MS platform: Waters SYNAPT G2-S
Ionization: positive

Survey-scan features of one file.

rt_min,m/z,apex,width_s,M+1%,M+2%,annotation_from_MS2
1.11,204.134,1.1e4,12,-,-,
1.11,389.131,1.0e4,20,22,-,
1.11,247.107,8.8e3,20,-,-,
1.11,122.097,8.2e3,15,-,-,
1.11,202.053,5.3e3,15,-,-,
1.11,224.053,3.9e3,20,-,-,
1.11,303.069,3.7e3,15,-,-,
1.11,127.039,2.9e3,20,-,-,
1.11,238.093,2.8e3,12,-,-,
1.11,269.161,2.6e3,15,-,-,
1.11,194.080,2.3e3,24,-,-,
1.11,284.074,2.3e3,17,-,-,
1.19,241.154,3.5e4,33,13,-,
1.19,231.084,1.5e4,17,11,-,
1.19,367.063,1.1e4,20,-,-,
1.19,299.067,9.6e3,28,-,-,
1.19,198.074,6.3e3,17,-,-,
1.19,154.086,5.7e3,17,-,-,
1.19,336.446,4.9e3,17,-,-,
1.19,169.097,4.4e3,17,-,-,
1.19,228.084,4.3e3,17,-,-,
1.19,325.052,4.2e3,17,-,-,
1.19,185.067,3.6e3,13,-,-,
1.19,291.098,2.9e3,17,-,-,
1.19,240.085,2.7e3,13,-,-,
1.19,150.055,2.5e3,32,-,-,
1.19,354.128,2.3e3,25,-,-,
1.19,199.021,2.2e3,20,-,-,
1.19,186.020,2.1e3,20,-,-,
1.19,444.286,2.0e3,17,-,-,
1.25,159.149,3.8e4,13,-,-,
1.25,247.129,1.6e4,17,-,-,
1.25,142.123,1.5e4,17,-,-,
1.25,252.072,1.5e4,24,-,-,C9H10N5O4+
1.25,118.087,8.8e3,17,-,-,
1.25,169.048,6.3e3,13,-,-,
1.25,448.259,5.2e3,17,54,-,
1.25,149.022,4.3e3,17,-,-,
1.25,230.102,4.2e3,17,-,-,
1.25,185.093,3.6e3,17,-,-,
